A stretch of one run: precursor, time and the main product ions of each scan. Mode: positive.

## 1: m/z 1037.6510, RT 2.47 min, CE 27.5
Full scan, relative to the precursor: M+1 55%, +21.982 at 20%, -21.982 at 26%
strong (>30%): 104.107 184.074
medium (5-30%): 494.326 544.341
weak (<5%): 86.097 89.060 91.951 125.000 133.087 146.982 476.315 526.331

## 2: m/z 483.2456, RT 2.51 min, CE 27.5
strong (>30%): 184.074
medium (5-30%): 104.107 146.982 185.078 337.276
weak (<5%): 81.070 86.097 87.100 91.948 91.954 105.111 280.688 311.238 483.250

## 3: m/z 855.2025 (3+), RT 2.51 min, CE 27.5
strong (>30%): 177.113 307.264 309.279
medium (5-30%): 178.115 195.123 198.966 199.096 225.113 239.150 243.124 266.091 281.252 283.177 284.573 289.254 308.266 310.281 327.200 371.228 415.255 419.230 547.010 564.360 1076.465 1441.998 1679.210

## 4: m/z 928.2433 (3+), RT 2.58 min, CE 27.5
strong (>30%): 307.264 309.281
medium (5-30%): 195.517 278.877 283.177 308.267 401.000 544.456 586.128 965.246 1080.275 1768.581

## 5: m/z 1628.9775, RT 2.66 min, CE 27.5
strong (>30%): 483.248 507.249 542.327 566.326
medium (5-30%): 135.555 219.145 346.016 392.370 403.223 502.583

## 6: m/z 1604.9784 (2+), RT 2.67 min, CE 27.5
strong (>30%): 483.250 507.249 542.324 566.324
medium (5-30%): 1085.656
weak (<5%): 244.965 534.354 1061.654 1419.799 2637.311

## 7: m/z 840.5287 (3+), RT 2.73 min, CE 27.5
strong (>30%): 177.113 309.279
medium (5-30%): 175.097 195.123 239.150 243.123 283.176 287.149 307.264 308.268 310.284 327.203 371.231 375.205 415.255 459.283 507.281 1204.631 1743.253 1827.991 2162.360
weak (<5%): 219.123 225.111 331.177

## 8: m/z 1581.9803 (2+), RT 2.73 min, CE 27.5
strong (>30%): 483.250 542.323 543.326
medium (5-30%): 484.253 1061.665
weak (<5%): 297.113 337.275 403.155 473.367 479.355 483.187 534.358 1062.661 1254.111

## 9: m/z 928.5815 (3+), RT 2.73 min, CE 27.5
strong (>30%): 309.279
medium (5-30%): 199.096 221.139 239.149 283.176 307.264 308.269 310.284 327.201 371.229 375.203 463.259 507.281 852.236 2242.935
weak (<5%): 192.431 221.755 353.309 415.264 419.230 459.278 500.581 759.925 880.120 1032.669

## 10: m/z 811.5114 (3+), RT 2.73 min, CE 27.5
strong (>30%): 309.280
medium (5-30%): 175.097 177.113 239.150 283.176 283.264 307.264 310.283 327.203 371.228 419.232
weak (<5%): 178.115 195.123 199.097 219.123 221.139 226.758 250.531 280.154 287.149 309.251 311.286 331.177 375.202 415.256 459.285 463.261 496.294 503.306 1418.328 1540.380 1995.932

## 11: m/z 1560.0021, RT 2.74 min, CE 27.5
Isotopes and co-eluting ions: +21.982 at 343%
strong (>30%): 184.074 520.342 521.344
medium (5-30%): 165.316 182.830 202.249 483.253 502.330 542.323
weak (<5%): 141.132

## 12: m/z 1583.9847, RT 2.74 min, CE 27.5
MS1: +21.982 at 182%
strong (>30%): 184.073 483.251 484.255 542.325 543.329
medium (5-30%): 125.421 146.981 154.225 182.630 198.088 205.434 224.144 397.279 398.694 485.258 520.346 544.331 606.082 907.282 1033.238 1088.037 1360.313

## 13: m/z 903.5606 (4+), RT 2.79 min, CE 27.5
strong (>30%): 309.280
medium (5-30%): 269.138 283.176 310.283 327.203 371.230 415.254 459.284 500.505 520.343 731.392 770.434 853.547
weak (<5%): 310.200

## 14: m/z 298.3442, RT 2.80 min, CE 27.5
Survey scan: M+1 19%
strong (>30%): 298.348
weak (<5%): 74.097 91.953

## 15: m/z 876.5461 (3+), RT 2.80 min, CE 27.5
strong (>30%): 283.264 309.280
medium (5-30%): 181.037 182.594 230.247 239.149 258.892 283.174 284.268 285.899 310.282 327.202 331.175 385.592 451.827 902.503 1051.878

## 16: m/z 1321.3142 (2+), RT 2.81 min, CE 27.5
strong (>30%): 214.396 214.712 248.432 297.933 346.403 483.251 512.764 542.329 556.908 638.252 904.586 1058.605 1807.194 2295.059

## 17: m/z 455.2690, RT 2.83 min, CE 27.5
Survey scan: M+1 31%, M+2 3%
strong (>30%): 120.081 203.119 235.091 236.098 399.211
medium (5-30%): 85.053 91.951 146.060 152.053 161.072 163.112 175.087 176.095 186.092 189.102 237.107
weak (<5%): 56.050 57.070 57.953 90.038 94.894 119.073 121.089 147.069 153.886 219.072 236.122 237.129 292.139 343.149 398.202 399.157 399.266 455.271

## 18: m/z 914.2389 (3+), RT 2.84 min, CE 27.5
strong (>30%): 309.279
medium (5-30%): 239.150 283.176 307.263 310.283 327.204 371.228
weak (<5%): 195.123 199.096 219.122 221.138 240.154 243.123 265.253 269.139 283.264 287.149 308.267 309.332 311.287 313.162 329.070 331.176 375.202 392.321 415.256 419.230 459.278 463.257 503.311 507.282 546.358 547.346 551.312 595.336 1183.413

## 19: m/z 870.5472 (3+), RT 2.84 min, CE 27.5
strong (>30%): 309.279
medium (5-30%): 239.150 283.175 283.263 310.283 327.201 371.229
weak (<5%): 195.123 199.097 219.122 221.138 243.123 265.167 287.149 307.264 308.267 311.288 313.165 328.208 331.177 353.307 357.190 375.203 376.202 415.254 419.226 459.279 463.255 480.387 480.457 503.310 507.281 547.336 880.694 1104.926 1494.292

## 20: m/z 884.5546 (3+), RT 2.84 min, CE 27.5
strong (>30%): 309.280
medium (5-30%): 239.150 283.176 310.283 327.202 371.230
weak (<5%): 184.074 195.123 199.097 201.112 219.122 221.139 225.113 243.124 265.251 269.141 270.055 283.264 287.150 307.263 331.176 353.308 375.204 385.066 415.255 419.231 459.251 459.279 463.255 465.810 507.280 518.326 551.311

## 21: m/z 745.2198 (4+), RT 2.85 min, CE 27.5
strong (>30%): 309.279
medium (5-30%): 239.149 283.176 283.264 310.283 327.204
weak (<5%): 212.018 219.123 221.138 243.122 265.253 287.151 303.315 307.262 331.175 332.867 362.852 371.228 375.202 415.256 419.229 459.283 463.257 961.910 1412.759 1678.889 2836.978

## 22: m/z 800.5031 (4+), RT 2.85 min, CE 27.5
strong (>30%): 309.280
medium (5-30%): 239.150 283.176 310.282 327.202 371.230
weak (<5%): 219.124 221.138 243.124 265.253 283.264 287.149 313.165 353.308 360.192 375.204 415.255 419.234 437.823 459.284 547.505 551.305 611.351 667.389 975.528 2543.660

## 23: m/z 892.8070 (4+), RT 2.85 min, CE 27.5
strong (>30%): 309.280
medium (5-30%): 283.177 283.264 307.264 308.267 310.282 327.202 371.229 375.203 415.255 419.230 459.286 503.305 546.356 551.307 862.649 908.951 2172.206 3109.865
weak (<5%): 254.314 284.268 284.839 311.287 331.176

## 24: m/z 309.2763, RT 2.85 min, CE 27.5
strong (>30%): 91.953 309.280
medium (5-30%): 66.025 68.073 83.086 114.107 152.934

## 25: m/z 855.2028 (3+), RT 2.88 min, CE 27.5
strong (>30%): 309.280
medium (5-30%): 177.113 283.177 310.283
weak (<5%): 178.116 181.087 195.123 199.097 201.113 221.139 225.112 239.150 243.125 269.140 283.265 287.151 307.265 309.249 327.203 331.176 335.298 371.231 375.200 415.259 419.230 459.285 463.257 503.315 507.284 551.311 673.107 688.696 768.334 846.634 1511.416 1589.865

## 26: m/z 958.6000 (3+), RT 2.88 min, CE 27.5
strong (>30%): 309.280
medium (5-30%): 283.177 307.263 310.283 327.201 371.229 415.256
weak (<5%): 199.096 221.139 239.150 243.124 256.762 282.898 283.266 287.153 294.462 308.269 309.228 311.288 331.178 372.234 375.203 380.789 419.229 459.281 463.256 495.019 507.283 623.196

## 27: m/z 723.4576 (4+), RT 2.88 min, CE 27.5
strong (>30%): 309.280
medium (5-30%): 283.175 283.264 310.283
weak (<5%): 221.140 239.149 287.150 327.202 331.181 371.227 375.203 503.305 729.478 859.252 1192.103 1208.686 1233.074 1386.678 1777.890 2259.307 2469.471

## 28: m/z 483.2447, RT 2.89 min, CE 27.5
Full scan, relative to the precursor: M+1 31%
strong (>30%): 91.950 104.107 184.074 185.077 483.248
medium (5-30%): 105.111 114.926 146.982 340.083 465.320

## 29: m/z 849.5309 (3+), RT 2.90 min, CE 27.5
strong (>30%): 309.279
medium (5-30%): 177.113 239.150 283.176 283.263 287.149 309.315 310.283 327.202 331.177 371.229 415.256
weak (<5%): 175.096 194.162 195.123 199.096 221.138 243.122 273.502 341.048 375.201 419.225 661.360

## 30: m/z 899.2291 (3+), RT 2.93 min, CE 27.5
strong (>30%): 309.280
medium (5-30%): 283.175 310.283 327.202 371.228
weak (<5%): 195.124 199.098 201.113 221.139 239.149 243.124 269.140 273.256 283.263 287.150 307.264 309.201 309.248 331.178 353.310 375.204 415.258 419.232 443.321 459.284 463.257 503.312 507.286 1782.810 1809.010 1882.160

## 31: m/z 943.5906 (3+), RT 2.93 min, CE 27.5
strong (>30%): 309.279
medium (5-30%): 310.283 327.202 371.229
weak (<5%): 195.123 199.097 219.124 221.139 239.150 243.125 265.165 283.176 283.265 287.149 331.177 353.305 375.203 388.341 415.254 419.230 435.056 459.279 463.258 503.311 507.281 871.156 2123.380

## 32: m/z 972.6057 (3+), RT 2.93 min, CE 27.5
strong (>30%): 309.279
medium (5-30%): 310.283
weak (<5%): 219.124 221.138 239.150 243.122 279.002 283.176 287.153 327.203 331.177 353.308 356.654 371.228 375.206 401.065 415.254 459.284 463.257 621.381 2388.206 2509.202 2731.643

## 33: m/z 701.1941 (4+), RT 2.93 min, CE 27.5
strong (>30%): 309.280
medium (5-30%): 205.856 224.619 283.264 310.281 328.545 510.942 574.928 1856.623 2580.174 2612.711

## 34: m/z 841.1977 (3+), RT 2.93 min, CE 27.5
strong (>30%): 184.074 309.280
medium (5-30%): 177.113 239.149 283.176 283.263 310.283 496.340
weak (<5%): 175.097 178.115 181.085 195.123 199.097 219.123 221.139 240.153 243.123 265.254 269.138 287.150 307.265 311.285 327.203 331.177 371.229 375.202 415.259 419.228 463.258 478.332 503.306 651.405 856.122 1750.552 2029.725 2337.667

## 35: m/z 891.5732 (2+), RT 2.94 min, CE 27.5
strong (>30%): 133.086 177.113 283.264 307.264
medium (5-30%): 131.070 134.089 155.071 184.073 199.097 239.149 283.175 284.267 287.149 309.280 331.177 371.229 515.327 546.358 605.268 643.019 657.890 721.633 723.646 766.831 1012.964 1304.599 1604.954
weak (<5%): 135.117 137.060 172.457 172.492 175.096 246.768 285.735

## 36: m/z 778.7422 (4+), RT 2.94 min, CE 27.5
strong (>30%): 309.280
medium (5-30%): 283.176 310.282 327.203 415.253
weak (<5%): 221.139 239.149 283.264 287.151 311.285 331.177 371.229 411.088 419.229 459.286 485.214 503.310 507.283 639.350 1130.369 2832.571

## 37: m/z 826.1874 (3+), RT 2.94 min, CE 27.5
strong (>30%): 309.279
medium (5-30%): 177.113 239.149 283.176 283.264 287.149 307.264 310.283 327.203
weak (<5%): 175.097 178.116 181.087 184.073 195.123 199.097 201.112 219.124 221.139 243.124 247.243 265.253 284.265 308.267 331.176 334.283 357.191 371.229 375.203 415.255 419.228 459.281 463.262 503.305 507.286 551.307 1630.954

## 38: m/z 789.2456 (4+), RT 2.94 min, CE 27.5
strong (>30%): 309.280
medium (5-30%): 283.265 310.283 327.202
weak (<5%): 219.123 221.139 226.793 239.149 243.123 265.252 283.176 284.267 327.892 371.228 375.203 415.257 419.233 459.282 463.255 507.280 595.335 641.506 914.808 1782.568 2327.878 2640.474

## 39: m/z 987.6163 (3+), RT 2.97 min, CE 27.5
strong (>30%): 309.279
medium (5-30%): 283.177 310.283
weak (<5%): 221.139 239.149 243.123 272.701 327.204 341.652 370.377 371.227 415.252 419.231 463.248 713.983 1163.085

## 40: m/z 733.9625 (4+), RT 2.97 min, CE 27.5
strong (>30%): 309.280
medium (5-30%): 283.176 283.264 310.283 327.202
weak (<5%): 221.139 225.113 239.150 243.124 312.134 375.203 419.224 553.841 800.264 1394.933 2180.410

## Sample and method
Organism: Mus musculus
MS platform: Thermo Q Exactive Orbitrap
Treatment: vehicle
Material: blood plasma
Medium: control diet
Sample: chromatography: Reversed phase; Thermo Acclaim C30 (150 x 2.1mm,3um); sample source: Plasma
Dataset: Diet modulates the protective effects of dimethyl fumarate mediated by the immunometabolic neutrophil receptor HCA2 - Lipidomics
